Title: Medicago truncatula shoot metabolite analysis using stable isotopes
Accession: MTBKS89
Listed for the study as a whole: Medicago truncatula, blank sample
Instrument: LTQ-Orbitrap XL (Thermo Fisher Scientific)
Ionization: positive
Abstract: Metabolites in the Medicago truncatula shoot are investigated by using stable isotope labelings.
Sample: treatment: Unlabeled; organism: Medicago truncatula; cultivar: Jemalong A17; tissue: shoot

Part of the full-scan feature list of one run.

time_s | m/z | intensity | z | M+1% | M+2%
1513 | 373.147 | 1.3e5 | - | - | -
1515 | 646.268 | 6.5e5 | 2 | 67 | -
1515 | 572.292 | 3.1e5 | 1 | 25 | -
1515 | 555.266 | 1.9e5 | - | - | -
1517 | 719.279 | 8.3e5 | 2 | 72 | -
1517 | 1267.561 | 6.4e5 | 1 | 63 | 24
1517 | 1135.518 | 4.2e5 | 1 | 60 | 23
1517 | 454.229 | 1.6e5 | - | - | -
1517 | 681.386 | 1.3e5 | 1 | 43 | -
1517 | 989.461 | 1.3e5 | 1 | 48 | -
1517 | 1421.585 | 1.2e5 | 1 | 83 | -
1520 | 1399.604 | 8.1e5 | 1 | 73 | 29
1520 | 507.114 | 1.3e5 | - | - | -
1522 | 1270.608 | 8.3e5 | 1 | 68 | 27
1522 | 440.250 | 6.1e5 | 1 | 23 | -
1522 | 248.081 | 5.1e5 | 2 | 27 | -
1522 | 525.364 | 3.4e5 | 1 | 26 | -
1522 | 913.408 | 2.9e5 | 1 | 46 | -
1522 | 209.154 | 1.9e5 | 1 | 18 | -
1522 | 421.186 | 1.7e5 | - | - | -
1522 | 1275.564 | 1.6e5 | - | - | -
1522 | 477.104 | 1.5e5 | - | - | -
1522 | 495.155 | 1.3e5 | - | - | -
1524 | 535.145 | 5.9e5 | 1 | 33 | -
1524 | 735.256 | 4.3e5 | 1 | 31 | 8
1524 | 552.172 | 3.8e5 | 1 | 24 | -
1524 | 191.143 | 3.2e5 | - | - | -
1524 | 540.199 | 1.7e5 | 1 | 27 | -
1524 | 139.287 | 1.3e5 | - | - | -
1526 | 929.476 | 2.8e5 | 1 | 50 | 18
1526 | 611.365 | 1.5e5 | 1 | 31 | -
1526 | 569.281 | 1.4e5 | - | - | -
1526 | 607.333 | 1.3e5 | 1 | 30 | -
1528 | 1061.518 | 3.1e5 | 1 | 62 | 23
1528 | 705.277 | 1.4e5 | - | - | -
1528 | 663.375 | 1.3e5 | - | - | -
1531 | 603.214 | 6.5e5 | 1 | 26 | -
1531 | 580.247 | 3.2e5 | 2 | 62 | -
1531 | 867.299 | 2.2e5 | 1 | 40 | -
1531 | 1143.521 | 2.0e5 | 1 | 65 | -
1531 | 808.397 | 1.9e5 | 1 | 48 | -
1531 | 1407.606 | 1.7e5 | 1 | 69 | 32
1531 | 791.371 | 1.5e5 | 1 | 32 | -
1531 | 1223.571 | 1.4e5 | 1 | 70 | 26
1531 | 959.486 | 1.3e5 | - | - | -
1531 | 1166.597 | 1.3e5 | 1 | 52 | -
1531 | 975.482 | 1.3e5 | - | - | -
1531 | 1386.126 | 1.3e5 | - | - | -
1531 | 124.616 | 1.2e5 | - | - | -
1531 | 471.172 | 1.2e5 | - | - | -
1533 | 542.214 | 2.3e5 | 1 | 34 | -
1533 | 433.244 | 1.3e5 | - | - | -
1533 | 450.270 | 1.2e5 | - | - | -
1535 | 727.320 | 3.3e5 | 1 | 37 | -
1535 | 1003.476 | 3.0e5 | 1 | 48 | -
1535 | 857.418 | 2.3e5 | 1 | 46 | -
1535 | 851.165 | 1.3e5 | 1 | 46 | -
1537 | 989.461 | 2.8e5 | 1 | 61 | -
1537 | 1289.543 | 2.4e5 | 1 | 55 | -
1537 | 533.130 | 1.7e5 | - | - | -
1540 | 521.260 | 8.3e5 | 1 | 25 | -
1540 | 726.298 | 4.2e5 | 1 | 37 | -
1540 | 975.518 | 4.1e5 | 1 | 52 | 18
1540 | 503.250 | 2.4e5 | - | - | -
1540 | 543.242 | 1.9e5 | - | - | -
1540 | 681.278 | 1.7e5 | 1 | 37 | -
1540 | 708.287 | 1.6e5 | - | - | -
1540 | 538.287 | 1.4e5 | - | - | -
1542 | 474.234 | 4.8e5 | 1 | 26 | -
1542 | 1149.534 | 2.1e5 | - | - | -
1542 | 248.081 | 1.4e5 | 2 | 23 | -
1542 | 480.193 | 1.2e5 | - | - | -
1544 | 439.197 | 4.3e5 | 1 | 24 | -
1544 | 735.257 | 3.6e5 | 1 | 34 | -
1544 | 975.483 | 3.1e5 | 1 | 53 | 24
1544 | 1275.564 | 2.9e5 | 1 | 69 | 24
1544 | 1254.084 | 2.3e5 | 1 | 44 | -
1544 | 1298.640 | 2.0e5 | 1 | 57 | 26
1544 | 191.143 | 1.9e5 | - | - | -
1544 | 139.399 | 1.7e5 | - | - | -
1544 | 989.497 | 1.4e5 | 1 | 56 | -
1544 | 604.218 | 1.4e5 | - | - | -
1544 | 843.440 | 1.2e5 | - | - | -
1547 | 1237.551 | 7.7e5 | 1 | 62 | 26
1547 | 1105.508 | 7.6e5 | 1 | 55 | 17
1547 | 266.103 | 5.2e5 | 1 | 10 | -
1547 | 973.466 | 4.1e5 | 1 | 56 | -
1547 | 638.252 | 3.7e5 | 2 | 77 | -
1547 | 139.287 | 2.8e5 | - | - | -
1547 | 841.423 | 2.1e5 | 1 | 49 | -
1547 | 311.161 | 1.5e5 | - | - | -
1547 | 1259.532 | 1.5e5 | 1 | 68 | -
1547 | 547.109 | 1.4e5 | - | - | -
1549 | 695.365 | 3.0e5 | 1 | 40 | -
1549 | 481.205 | 2.7e5 | - | - | -
1549 | 523.349 | 1.4e5 | 1 | 22 | -
1551 | 587.237 | 4.0e5 | 2 | 69 | -
1551 | 1003.476 | 3.7e5 | 1 | 49 | 16
1551 | 857.418 | 2.2e5 | 1 | 56 | -
1551 | 785.194 | 2.1e5 | 1 | 43 | -
1551 | 1157.501 | 2.0e5 | - | - | -
1551 | 989.461 | 1.8e5 | 1 | 47 | -
1553 | 485.260 | 4.4e5 | 1 | 31 | -
1553 | 414.271 | 2.5e5 | - | - | -
1553 | 507.242 | 2.5e5 | - | - | -
1553 | 397.244 | 2.3e5 | 1 | 21 | -
1553 | 177.149 | 2.3e5 | - | - | -
1553 | 442.302 | 2.1e5 | - | - | -
1553 | 821.155 | 2.0e5 | 1 | 50 | -
1553 | 439.577 | 1.7e5 | 2 | 41 | -
1553 | 844.231 | 1.5e5 | 1 | 38 | -
1555 | 929.476 | 4.3e5 | 1 | 48 | 15
1555 | 1207.576 | 4.0e5 | 1 | 68 | 27
1557 | 959.486 | 5.7e5 | 1 | 52 | -
1557 | 488.271 | 2.2e5 | - | - | -
1557 | 1061.518 | 2.0e5 | 1 | 45 | -
1557 | 651.776 | 2.0e5 | 2 | 78 | -
1557 | 1268.629 | 1.3e5 | 1 | 68 | -
1559 | 603.214 | 8.1e5 | 1 | 27 | -
1559 | 631.263 | 5.0e5 | 2 | 77 | -
1559 | 1245.553 | 2.4e5 | 1 | 66 | 27
1559 | 441.161 | 1.8e5 | - | - | -
1559 | 827.444 | 1.6e5 | 1 | 51 | -
1559 | 843.439 | 1.5e5 | 1 | 41 | -
1559 | 813.428 | 1.5e5 | 1 | 47 | -
1559 | 457.156 | 1.3e5 | - | - | -
1561 | 580.247 | 6.9e5 | 2 | 54 | -
1561 | 1192.065 | 3.5e5 | - | - | -
1561 | 1143.522 | 3.5e5 | 1 | 59 | -
1561 | 503.338 | 3.1e5 | 1 | 35 | -
1561 | 683.401 | 2.7e5 | 1 | 36 | -
1561 | 650.271 | 2.7e5 | 2 | 69 | -
1561 | 550.271 | 2.7e5 | 2 | 57 | -
1561 | 989.498 | 2.4e5 | 1 | 52 | -
1561 | 521.348 | 2.0e5 | 1 | 28 | -
1561 | 1166.598 | 1.6e5 | - | - | -
1561 | 686.293 | 1.5e5 | - | - | -
1561 | 471.172 | 1.5e5 | - | - | -
1561 | 457.332 | 1.4e5 | - | - | -
1563 | 357.155 | 6.8e5 | 1 | 22 | -
1563 | 420.224 | 6.2e5 | 1 | 24 | -
1563 | 486.256 | 5.3e5 | - | - | -
1563 | 458.211 | 5.3e5 | 1 | 11 | -
1563 | 335.161 | 4.1e5 | - | - | -
1563 | 474.234 | 4.1e5 | 1 | 24 | -
1563 | 479.190 | 3.2e5 | 1 | 27 | -
1563 | 253.144 | 2.9e5 | - | - | -
1563 | 271.154 | 2.8e5 | - | - | -
1563 | 665.283 | 2.1e5 | 1 | 35 | -
1563 | 439.197 | 2.1e5 | - | - | -
1563 | 235.133 | 1.9e5 | - | - | -
1563 | 469.229 | 1.8e5 | - | - | -
1563 | 401.181 | 1.8e5 | - | - | -
1563 | 231.050 | 1.6e5 | - | - | -
1563 | 491.211 | 1.6e5 | - | - | -
1563 | 521.130 | 1.5e5 | - | - | -
1565 | 441.174 | 7.5e5 | 1 | 20 | -
1565 | 419.192 | 5.0e5 | - | - | -
1565 | 249.061 | 4.2e5 | - | - | -
1565 | 135.117 | 4.0e5 | - | - | -
1565 | 153.128 | 3.8e5 | - | - | -
1565 | 191.143 | 3.2e5 | - | - | -
1565 | 229.073 | 3.2e5 | - | - | -
1565 | 464.250 | 3.2e5 | 1 | 22 | -
1565 | 299.092 | 2.7e5 | - | - | -
1565 | 461.145 | 2.6e5 | - | - | -
1565 | 996.409 | 1.5e5 | 1 | 49 | -
1565 | 383.171 | 1.5e5 | - | - | -
1568 | 1127.490 | 6.4e5 | 1 | 56 | 23
1568 | 827.407 | 4.1e5 | 1 | 39 | -
1568 | 677.354 | 3.4e5 | 1 | 41 | -
1568 | 1150.564 | 2.9e5 | 1 | 56 | -
1568 | 592.745 | 2.7e5 | 2 | 50 | -
1568 | 223.133 | 2.3e5 | - | - | -
1568 | 631.349 | 2.3e5 | 1 | 31 | -
1568 | 124.726 | 2.0e5 | - | - | -
1568 | 649.359 | 1.5e5 | - | - | -
1568 | 971.450 | 1.3e5 | 1 | 46 | -
1568 | 1124.482 | 1.3e5 | - | - | -
1570 | 476.250 | 7.7e5 | 1 | 22 | -
1570 | 459.223 | 3.7e5 | - | - | -
1570 | 481.205 | 2.4e5 | - | - | -
1570 | 175.148 | 2.2e5 | - | - | -
1570 | 663.267 | 1.5e5 | 1 | 38 | -
1572 | 335.134 | 4.4e5 | - | - | -
1572 | 431.190 | 4.3e5 | - | - | -
1572 | 519.114 | 2.6e5 | - | - | -
1572 | 454.266 | 2.6e5 | - | - | -
1572 | 224.081 | 2.1e5 | - | - | -
1572 | 1166.561 | 2.0e5 | 1 | 60 | -
1572 | 693.278 | 1.9e5 | 1 | 33 | -
1572 | 1121.576 | 1.3e5 | 1 | 59 | -
1574 | 517.099 | 3.2e5 | - | - | -
1577 | 279.108 | 2.1e5 | - | - | -
1579 | 1136.587 | 7.4e5 | 1 | 58 | 23
1579 | 651.375 | 5.2e5 | - | - | -
1579 | 1110.503 | 4.2e5 | 2 | 126 | -
1579 | 106.610 | 3.5e5 | - | - | -
1579 | 681.386 | 3.1e5 | 1 | 37 | -
1579 | 945.471 | 2.8e5 | 1 | 54 | -
1579 | 573.204 | 2.7e5 | 1 | 21 | -
1579 | 123.285 | 2.5e5 | - | - | -
1579 | 441.161 | 2.4e5 | - | - | -
1579 | 941.476 | 2.3e5 | - | - | -
1579 | 106.721 | 1.7e5 | - | - | -
1579 | 829.450 | 1.6e5 | 1 | 54 | -
1579 | 977.499 | 1.4e5 | 1 | 49 | -
1579 | 605.370 | 1.4e5 | - | - | -
1582 | 611.365 | 3.9e5 | 1 | 28 | -
1582 | 1175.482 | 1.2e5 | 1 | 63 | -
1584 | 469.229 | 5.7e5 | 1 | 21 | -
1584 | 442.266 | 1.9e5 | - | - | -
1584 | 479.213 | 1.2e5 | - | - | -
1584 | 514.287 | 1.2e5 | - | - | -
1587 | 695.365 | 8.1e5 | 1 | 40 | -
1587 | 841.423 | 7.1e5 | 1 | 40 | -
1587 | 486.256 | 4.9e5 | 1 | 22 | -
1587 | 995.448 | 4.4e5 | 1 | 57 | -
1587 | 506.210 | 2.8e5 | 2 | 69 | -
1587 | 677.355 | 2.6e5 | 1 | 56 | -
1587 | 827.408 | 2.3e5 | - | - | -
1587 | 457.208 | 2.2e5 | - | - | -
1587 | 558.268 | 2.0e5 | 2 | 62 | -
1587 | 491.211 | 1.8e5 | - | - | -
1587 | 631.349 | 1.7e5 | - | - | -
1587 | 1018.524 | 1.7e5 | 1 | 48 | 17
1587 | 526.723 | 1.6e5 | - | - | -
1587 | 1116.534 | 1.6e5 | 1 | 43 | -
1587 | 1051.973 | 1.3e5 | - | - | -
1587 | 649.359 | 1.2e5 | - | - | -
1589 | 606.350 | 3.1e5 | - | - | -
1589 | 305.248 | 1.3e5 | - | - | -
1589 | 563.141 | 1.2e5 | - | - | -
1592 | 624.230 | 6.7e5 | 1 | 33 | -
1592 | 1105.545 | 4.3e5 | 1 | 65 | 17
1592 | 679.299 | 2.5e5 | - | - | -
1592 | 674.298 | 2.5e5 | 2 | 57 | -
1592 | 607.203 | 2.4e5 | 1 | 35 | -
1592 | 711.289 | 1.7e5 | 1 | 29 | -
1592 | 629.185 | 1.6e5 | - | - | -
1592 | 440.214 | 1.6e5 | - | - | -
1592 | 359.149 | 1.5e5 | - | - | -
1592 | 975.518 | 1.3e5 | - | - | -
1594 | 647.272 | 5.8e5 | 1 | 34 | -
1596 | 681.386 | 8.1e5 | 1 | 38 | 8
1596 | 651.375 | 6.9e5 | 1 | 37 | -
1596 | 106.610 | 6.3e5 | - | - | -
1596 | 1043.439 | 5.4e5 | 1 | 53 | 19
1596 | 455.317 | 5.0e5 | 1 | 33 | -
1596 | 1004.544 | 4.5e5 | 1 | 52 | 19
1596 | 519.734 | 4.3e5 | 2 | 59 | -
1596 | 978.460 | 4.1e5 | 2 | 92 | -
1596 | 441.161 | 3.3e5 | 1 | 17 | -
1596 | 106.721 | 3.2e5 | - | - | -
1596 | 108.502 | 2.8e5 | - | - | -
1596 | 605.370 | 1.9e5 | 1 | 26 | -
1596 | 647.380 | 1.5e5 | 1 | 48 | -
1596 | 108.613 | 1.5e5 | - | - | -
1596 | 663.375 | 1.5e5 | 1 | 39 | -
1596 | 619.385 | 1.3e5 | - | - | -
1596 | 942.479 | 1.2e5 | - | - | -
1598 | 499.220 | 6.8e5 | 2 | 44 | -
1598 | 992.417 | 4.3e5 | 1 | 55 | 15
1598 | 540.247 | 3.0e5 | 2 | 53 | -
1598 | 829.184 | 2.0e5 | 1 | 45 | -
1601 | 163.133 | 6.2e5 | 1 | 10 | -
1601 | 1001.461 | 4.1e5 | 1 | 48 | -
1601 | 1018.488 | 2.7e5 | 1 | 44 | -
1601 | 797.358 | 1.9e5 | - | - | -
1601 | 343.130 | 1.4e5 | - | - | -
1601 | 208.191 | 1.3e5 | - | - | -
1603 | 609.349 | 6.3e5 | 1 | 31 | -
1603 | 681.278 | 1.5e5 | - | - | -
1603 | 626.376 | 1.4e5 | 1 | 33 | -
1603 | 708.345 | 1.2e5 | - | - | -
1605 | 526.219 | 4.9e5 | 1 | 33 | -
1605 | 606.350 | 3.8e5 | 1 | 27 | -
1605 | 649.288 | 3.3e5 | 1 | 41 | -
1605 | 102.034 | 2.6e5 | - | - | -
1605 | 485.312 | 1.8e5 | - | - | -
1605 | 631.297 | 1.8e5 | 2 | 72 | -
1605 | 323.259 | 1.5e5 | - | - | -
1605 | 1261.588 | 1.4e5 | 1 | 66 | -
1605 | 302.197 | 1.3e5 | 1 | 16 | -
1605 | 1207.577 | 1.2e5 | - | - | -
1608 | 563.141 | 4.5e5 | 1 | 28 | -
1608 | 551.213 | 2.3e5 | 1 | 25 | -
1608 | 571.312 | 2.0e5 | 1 | 25 | -
1608 | 452.214 | 1.7e5 | - | - | -
1608 | 611.305 | 1.6e5 | - | - | -
1608 | 143.107 | 1.2e5 | - | - | -
1610 | 1009.463 | 7.0e5 | 1 | 50 | 13
1610 | 109.720 | 2.6e5 | - | - | -
1610 | 1032.539 | 2.5e5 | 1 | 60 | -
1610 | 830.346 | 1.3e5 | 1 | 43 | -
1612 | 522.292 | 4.1e5 | 1 | 26 | -
1612 | 711.783 | 2.8e5 | - | - | -
1612 | 1400.635 | 2.7e5 | 1 | 71 | -
1612 | 1251.566 | 2.4e5 | 1 | 61 | 24
1612 | 1383.609 | 2.2e5 | 1 | 66 | -
1612 | 582.256 | 1.8e5 | - | - | -
1612 | 975.518 | 1.8e5 | - | - | -
1612 | 527.247 | 1.7e5 | - | - | -
1612 | 1119.524 | 1.6e5 | 1 | 60 | -
1612 | 767.386 | 1.2e5 | - | - | -
1615 | 663.267 | 8.3e5 | 1 | 35 | -
1615 | 484.240 | 3.3e5 | - | - | -
1615 | 489.195 | 1.5e5 | - | - | -
1615 | 512.271 | 1.3e5 | - | - | -
1617 | 704.292 | 2.4e5 | 2 | 71 | -
1617 | 302.160 | 2.2e5 | - | - | -
1617 | 946.466 | 2.2e5 | - | - | -
1617 | 1337.640 | 1.9e5 | 1 | 67 | 29
1617 | 1386.656 | 1.8e5 | 1 | 71 | -
1617 | 829.460 | 1.6e5 | - | - | -
1617 | 929.439 | 1.6e5 | - | - | -
1617 | 339.108 | 1.4e5 | - | - | -
1619 | 631.277 | 7.9e5 | 1 | 38 | 7
1619 | 483.148 | 6.0e5 | 1 | 19 | -
1619 | 1237.587 | 4.0e5 | 1 | 62 | 22
1619 | 250.060 | 2.4e5 | 2 | 16 | -
1619 | 1254.613 | 2.4e5 | 1 | 71 | 26
1619 | 443.156 | 1.8e5 | 1 | 25 | -
1619 | 638.271 | 1.6e5 | 2 | 60 | -
1619 | 339.144 | 1.2e5 | - | - | -
1619 | 1194.556 | 1.2e5 | - | - | -
1621 | 664.376 | 5.7e5 | 1 | 31 | -
1621 | 1105.581 | 2.8e5 | 1 | 54 | 26
1621 | 792.403 | 2.4e5 | 1 | 36 | -
1621 | 669.332 | 2.2e5 | - | - | -
1621 | 1119.561 | 1.4e5 | 1 | 61 | -
1621 | 707.183 | 1.3e5 | 1 | 34 | -
1623 | 383.228 | 1.5e5 | - | - | -
1625 | 664.299 | 2.4e5 | - | - | -
1625 | 383.150 | 1.8e5 | - | - | -
1625 | 580.240 | 1.7e5 | - | - | -
1625 | 669.254 | 1.4e5 | - | - | -
1627 | 500.286 | 1.6e5 | - | - | -
1629 | 965.482 | 7.8e5 | 1 | 44 | -
1629 | 231.050 | 6.8e5 | 1 | 9 | -
1629 | 987.464 | 5.6e5 | - | - | -
1629 | 521.192 | 5.5e5 | 1 | 23 | -
1629 | 502.218 | 4.4e5 | 2 | 54 | -
1629 | 127.039 | 3.1e5 | - | - | -
1629 | 105.018 | 2.8e5 | - | - | -
1629 | 111.117 | 2.5e5 | - | - | -
1629 | 232.078 | 1.9e5 | - | - | -
1629 | 129.128 | 1.9e5 | - | - | -
1629 | 465.234 | 1.6e5 | 1 | 23 | -
1629 | 210.047 | 1.4e5 | - | - | -
1629 | 1003.428 | 1.2e5 | - | - | -
1629 | 481.229 | 1.2e5 | - | - | -
1629 | 395.192 | 1.2e5 | - | - | -
1631 | 498.256 | 3.1e5 | 1 | 22 | 57
1631 | 683.401 | 2.3e5 | 1 | 35 | -
1631 | 700.428 | 2.1e5 | 1 | 42 | -
1631 | 303.108 | 1.9e5 | - | - | -
1631 | 321.119 | 1.8e5 | - | - | -
1631 | 620.256 | 1.5e5 | 1 | 35 | -
1631 | 767.386 | 1.4e5 | 1 | 48 | -
1631 | 463.218 | 1.2e5 | - | - | -
1631 | 1062.515 | 1.2e5 | 1 | 63 | -
1633 | 572.250 | 1.3e5 | - | - | -
1633 | 792.366 | 1.3e5 | - | - | -
1635 | 356.229 | 2.8e5 | - | - | -
1635 | 602.267 | 2.4e5 | - | - | -
1635 | 531.114 | 1.9e5 | 1 | 29 | -
1635 | 1070.525 | 1.8e5 | 1 | 58 | -
1635 | 646.329 | 1.7e5 | - | - | -
1635 | 361.184 | 1.6e5 | - | - | -
1635 | 436.343 | 1.3e5 | 1 | 25 | -
1635 | 231.153 | 1.3e5 | - | - | -
1635 | 693.278 | 1.3e5 | 1 | 42 | -
1635 | 456.209 | 1.2e5 | - | - | -
1637 | 1251.567 | 2.4e5 | 1 | 70 | 24
1637 | 1268.594 | 2.3e5 | 1 | 70 | -
1637 | 108.391 | 1.7e5 | - | - | -
1637 | 997.500 | 1.4e5 | 1 | 54 | -
1637 | 527.750 | 1.2e5 | 2 | 45 | -
1637 | 1133.540 | 1.2e5 | 1 | 68 | -
1638 | 571.261 | 6.3e5 | 1 | 23 | -
1638 | 351.129 | 5.3e5 | 1 | 17 | -
1638 | 609.208 | 4.0e5 | 1 | 46 | 15
1638 | 369.140 | 3.8e5 | 1 | 13 | -
1638 | 305.108 | 3.7e5 | - | - | -
1638 | 395.119 | 3.3e5 | 1 | 15 | -
1638 | 177.149 | 2.8e5 | - | - | -
1638 | 590.234 | 2.7e5 | - | - | -
1638 | 1141.515 | 2.2e5 | 1 | 60 | 21
1638 | 425.203 | 2.1e5 | 1 | 22 | -
1638 | 247.045 | 1.8e5 | - | - | -
1638 | 317.124 | 1.8e5 | - | - | -
1638 | 333.119 | 1.7e5 | - | - | -
1638 | 551.177 | 1.6e5 | - | - | -
1638 | 201.040 | 1.3e5 | - | - | -
1638 | 1131.524 | 1.3e5 | 1 | 51 | -
1638 | 645.260 | 1.3e5 | 2 | 73 | -
1638 | 377.109 | 1.2e5 | - | - | -
1640 | 587.138 | 6.8e5 | 1 | 25 | -
1640 | 461.200 | 3.9e5 | 1 | 24 | -
